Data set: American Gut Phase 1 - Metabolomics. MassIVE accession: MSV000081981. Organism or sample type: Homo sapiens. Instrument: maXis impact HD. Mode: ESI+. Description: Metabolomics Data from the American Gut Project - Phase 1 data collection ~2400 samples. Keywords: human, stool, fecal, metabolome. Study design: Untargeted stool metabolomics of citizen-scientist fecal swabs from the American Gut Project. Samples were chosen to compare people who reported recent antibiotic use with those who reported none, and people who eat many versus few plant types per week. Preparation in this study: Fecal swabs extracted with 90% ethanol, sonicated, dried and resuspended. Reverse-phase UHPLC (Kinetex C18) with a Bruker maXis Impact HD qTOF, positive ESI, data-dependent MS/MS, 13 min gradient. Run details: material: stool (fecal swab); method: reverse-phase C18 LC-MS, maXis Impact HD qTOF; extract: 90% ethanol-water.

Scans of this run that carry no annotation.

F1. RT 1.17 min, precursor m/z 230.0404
strong (>30%): 210.9931

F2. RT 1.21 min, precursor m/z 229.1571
strong (>30%): 159.0339 163.9372 183.1534 204.9574 229.1553
medium (5-30%): 117.9393 118.9424 122.9401 158.9823 182.1269

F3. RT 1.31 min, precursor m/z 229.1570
strong (>30%): 204.9674 229.1552
medium (5-30%): 124.9673 128.9507 142.9692 145.9306 151.0855 154.9411 155.9721 163.9346 167.9976 181.9365 202.2125 209.9092

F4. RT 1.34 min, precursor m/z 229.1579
strong (>30%): 229.1579
medium (5-30%): 84.0447 114.9706 118.9464 135.9465 140.0692 147.0001 163.9407 165.0072 165.0576 169.8629 181.9490 187.1939 204.9696 205.9722 210.0401 210.0945 212.9985

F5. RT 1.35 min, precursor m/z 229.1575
strong (>30%): 114.9709 136.9286 136.9522 145.9433 146.9642 149.1378 163.9435 181.9503 185.9285 197.1296 209.9363
medium (5-30%): 206.9654

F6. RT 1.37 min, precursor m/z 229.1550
strong (>30%): 86.0950 118.9536 143.9430 164.1419 186.9595 199.9852 201.1581 204.9685 206.9776 213.1256 229.1521
medium (5-30%): 137.1087

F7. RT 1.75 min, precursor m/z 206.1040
strong (>30%): 146.0600 188.0722
medium (5-30%): 118.0631 130.0684 132.0794 144.0804 170.0561 189.0762
weak (<5%): 115.0536 128.0454 171.0628 186.9576 206.1010

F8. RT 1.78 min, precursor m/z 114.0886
strong (>30%): 114.0911
medium (5-30%): 90.9488 95.0163
weak (<5%): 77.0402 108.9582

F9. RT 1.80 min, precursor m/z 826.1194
strong (>30%): 622.0284
medium (5-30%): 146.0635 159.0875 188.0720 203.0530 205.0767 205.0998 209.0607 210.0310 252.0764 287.9429 299.1468 318.0237 335.1403 365.0768 408.0421 417.9949 436.9546 475.1939 477.0773 506.8192 513.0087 558.0309 571.8341 585.9382 586.6305 621.9551 623.0386 693.1601 694.1508 724.0072 728.1240 749.6219 751.5098 752.3640 781.2473

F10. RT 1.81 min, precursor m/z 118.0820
strong (>30%): 104.0350

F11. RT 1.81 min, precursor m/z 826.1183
strong (>30%): 205.0990 622.0267
medium (5-30%): 188.0738 205.0607 205.8964 206.0994 209.1082 225.9376 271.9314 288.0373 316.9313 330.9073 340.9661 356.0806 374.7820 413.0719 413.9755 435.1274 436.9888 474.3483 474.9629 482.9591 484.0438 507.4287 540.0004 558.0029 585.3972 622.9908 623.0429 635.4917 638.8776 644.0358 744.9741 748.9901
weak (<5%): 396.8872 426.0450

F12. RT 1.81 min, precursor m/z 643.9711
strong (>30%): 205.0991 224.0635 277.0240 294.0398 352.9456 388.9646 419.9696 424.1941 461.0628 481.9926 525.1243 529.1981 535.2298 541.9846 551.1585 571.9256 595.7170 602.0391 603.0489 611.1605 641.0084 641.3527 641.4900
medium (5-30%): 287.9444 361.1632

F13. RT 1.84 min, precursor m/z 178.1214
strong (>30%): 178.1243
medium (5-30%): 91.0570 119.0482 125.9653

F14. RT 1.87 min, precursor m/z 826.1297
strong (>30%): 622.0272
medium (5-30%): 146.0644 184.9664 188.0677 196.9933 205.1021 206.0934 209.0235 271.9335 272.9501 287.9481 288.9284 289.9461 297.1280 351.9648 352.9527 395.9783 419.2001 493.9962 539.9515 540.0056 541.0358 558.0195 560.0659 566.0750 580.9981 623.0379 626.1976 628.9182 659.9799 683.9325 690.0200 698.0609 746.9980
weak (<5%): 189.0684 252.9259

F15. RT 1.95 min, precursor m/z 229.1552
strong (>30%): 86.0975 116.0711 229.1562
medium (5-30%): 114.9710 125.0200 128.9527 132.1060 134.0652 163.9360 179.0877 181.9593 182.0703 186.9620 186.9790 188.9763 198.2102 204.9747 210.1171 226.1503
weak (<5%): 117.9610 123.0249 137.0611 182.1086 184.1366 187.0084 188.0718

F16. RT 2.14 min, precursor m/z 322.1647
strong (>30%): 303.1413
medium (5-30%): 145.0643 150.0826 153.0789 159.0726 163.0811 164.0667 171.1194 178.0708 182.0805 183.1493 195.1125 204.0164 204.0644 213.1055 219.1790 231.0829 247.1414 264.0754 274.1478 276.1395 277.1941 285.1201 303.0061 303.1037 306.1443 308.0866 320.0754

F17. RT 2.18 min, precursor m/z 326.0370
strong (>30%): 233.0391 295.0195 308.0229 326.0411
medium (5-30%): 101.0597 116.0684 162.0846 183.1164 183.1514 190.0929 191.0791 201.0269 208.9930 216.0082 218.0139 221.0649 225.1257 229.0170 232.0281 234.0419 235.0246 248.9937 249.0234 253.1096 260.0241 261.0358 262.1117 264.0014 276.0217 279.0089 281.9898 302.9149 307.7570 308.1367 309.0077 324.2083

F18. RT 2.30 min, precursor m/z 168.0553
strong (>30%): 168.0551
medium (5-30%): 84.9615 123.0479 125.1030 126.0432 139.0490 144.9675 146.0405 149.0242 155.9704
weak (<5%): 109.1049 114.9737 133.9614 144.0016 148.0623

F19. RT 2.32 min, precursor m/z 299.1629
strong (>30%): 89.0609 133.0874 283.1772
medium (5-30%): 103.0390 121.0872 147.0662 164.1024 175.0989 177.1119 190.1173 207.1365 221.1361 239.1451 280.1189 284.1847 287.1020 297.1591
weak (<5%): 81.0742 90.0697 97.9902 103.0716 104.0424 105.0474 117.0579 122.0868 132.0781 156.1019 159.0812 168.0674 176.1018 179.1213 205.0488 253.1358 261.0974 270.1030 284.1443

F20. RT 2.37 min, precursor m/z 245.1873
strong (>30%): 86.0973 245.1834
medium (5-30%): 83.0182 84.0825 87.0990 99.0448 123.1149 131.0744 132.1039 137.0266 155.9790 216.0891 216.9218 217.0912 218.1188 226.1518 227.1741 229.1119
weak (<5%): 127.0801

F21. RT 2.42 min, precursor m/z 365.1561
strong (>30%): 182.0820 363.1534 365.1521
medium (5-30%): 108.0785 122.0626 132.0422 156.1389 195.0414 197.0201 221.1373 222.0835 222.1492 227.1230 228.0786 233.0628 252.1663 263.1432 275.0767 287.1516 303.1403 305.1092 307.9131 318.1832 327.1629 335.0033 348.1120 363.1156 363.2046
weak (<5%): 114.0632 170.0607 246.1137 255.0228 274.1866 318.9265 348.1636

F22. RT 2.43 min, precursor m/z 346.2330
strong (>30%): 89.0594 133.0856 327.2012 328.2055
medium (5-30%): 177.1149 329.2076 344.2289
weak (<5%): 134.0881 221.1393 239.1501

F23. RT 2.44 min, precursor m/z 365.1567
strong (>30%): 363.1632 365.1583
medium (5-30%): 305.1586

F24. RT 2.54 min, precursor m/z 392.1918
strong (>30%): 116.0722 136.0786 137.0765 139.0364 146.0912 150.0564 170.9386 172.0841 173.0885 177.0529 187.1064 199.0258 218.0760 233.9056 234.0949 248.0939 250.1419 268.1316 277.1584 293.0140 295.1540 297.1721 305.1622 320.9958 331.1388 331.1944 349.0080 350.9212 359.9937 366.9067 368.0251 369.0296 370.1941 386.0807 390.2656 392.1948

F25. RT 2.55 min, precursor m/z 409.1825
strong (>30%): 407.1925 409.1817
medium (5-30%): 251.0663 281.1655 368.7943
weak (<5%): 149.0299 153.0888 189.0261 223.1071 259.1247 263.1706 264.1149 274.1180 286.1366 289.0685 291.1549 296.1120 301.1063 314.8996 319.1600 321.1264 327.6539 342.1715 342.2318 344.1674 347.0112 361.1417 365.1667 370.1977 371.1601 377.1424 385.2189 390.1987 390.2753 391.0823 403.1208

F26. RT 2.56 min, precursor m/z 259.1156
strong (>30%): 259.1146
medium (5-30%): 86.0966 102.9389 114.0612 121.1025 175.1070 177.1121 179.1284 185.0779 186.0610 198.0311 212.0874 223.1268 235.9463 244.0511 253.0456 257.1798

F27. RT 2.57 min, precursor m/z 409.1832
strong (>30%): 407.1886 409.1825
medium (5-30%): 349.1833
weak (<5%): 407.1186

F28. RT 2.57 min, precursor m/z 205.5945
strong (>30%): 139.0479 139.1621 151.1153 174.0792 183.0736
medium (5-30%): 108.0340 109.0153 124.9858 135.0500 140.0571 143.0013 148.0609 149.0245 158.9781 161.0651 170.9616 171.0340 181.9501 183.0032

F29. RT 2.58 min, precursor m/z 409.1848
strong (>30%): 407.1887
medium (5-30%): 349.1833 409.1851

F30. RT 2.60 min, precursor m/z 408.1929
strong (>30%): 349.1834 408.1932
medium (5-30%): 350.1881

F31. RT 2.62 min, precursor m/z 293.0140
strong (>30%): 293.0168
medium (5-30%): 92.9085 95.0139 98.0916 109.0380 128.0675 130.0506 133.0857 134.9304 141.0228 151.0908 166.0891 180.1042 202.0894 219.1319 229.1343 245.1535 247.1443 267.1396 268.9712 271.1639 291.1810
weak (<5%): 153.0544

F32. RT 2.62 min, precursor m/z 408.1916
strong (>30%): 349.1845 408.1929
medium (5-30%): 350.1887
weak (<5%): 156.0113 194.0796 199.1464 336.3030 405.1609

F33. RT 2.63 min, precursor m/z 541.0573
strong (>30%): 156.0118 271.0327
medium (5-30%): 272.0348 273.0296
weak (<5%): 539.2670

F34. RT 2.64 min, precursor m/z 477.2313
strong (>30%): 477.2328
medium (5-30%): 85.8929 184.1083 202.1270 208.0099 224.1671 233.0663 335.8439 412.1370 459.2724
weak (<5%): 83.0477 86.0947 133.1017 166.0994 177.0543 211.0992 246.0285 257.0977 271.0365 290.1401 293.0140 295.2802 331.1191 353.1888 397.1333 415.1345 417.3786 432.9675 458.2545 474.9582 475.1512 475.2149

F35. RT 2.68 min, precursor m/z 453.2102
strong (>30%): 451.2143 453.2133
medium (5-30%): 393.2075

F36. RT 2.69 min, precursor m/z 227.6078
strong (>30%): 145.0220 161.0650 180.1049 183.0772 205.0882 208.0972
medium (5-30%): 80.0517 84.9682 108.0480 110.0683 112.0422 115.0620 122.0612 123.0791 125.0618 126.0483 131.0282 135.0832 139.0513 145.9351 148.0701 158.0121 161.9937 163.0268 163.9507 170.0589 181.9484 185.0639 189.0461 190.1341 203.8712 204.9667 207.0516 209.0910 210.0831 212.0829

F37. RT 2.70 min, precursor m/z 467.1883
strong (>30%): 465.1919 467.1849
medium (5-30%): 110.0224 116.0729 132.0664 139.0384 174.0845 186.1259 190.0455 207.0933 213.1210 219.0190 225.0686 229.1651 233.0704 236.0918 243.1377 259.1426 277.1717 286.1548 292.0807 303.0884 308.1591 316.0976 338.2912 349.1158 361.0877 363.1656 364.1474 371.0933 381.1407 395.9396 398.7141 406.1376 408.1848 426.9802

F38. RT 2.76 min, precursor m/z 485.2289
strong (>30%): 482.2654
medium (5-30%): 423.2278 483.2675 485.2338
weak (<5%): 181.1083 257.1649 467.2100 481.2642

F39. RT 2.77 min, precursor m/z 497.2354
strong (>30%): 497.2390
medium (5-30%): 221.1359 236.0839 302.0847 375.0956 495.2425
weak (<5%): 89.0595 110.0627 170.1048 175.0980 183.0750 215.0259 223.0068 244.0369 245.0361 255.1476 265.1011 309.1848 330.8503 334.1294 336.1081 345.0905 351.1128 362.0146 370.8618 372.1982 382.1328 396.7262 419.9987 429.4716 434.1424 435.1196 453.2483 460.1286 460.9723 479.1057

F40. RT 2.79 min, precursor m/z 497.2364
strong (>30%): 495.2415 497.2356
medium (5-30%): 437.2379
weak (<5%): 495.1659
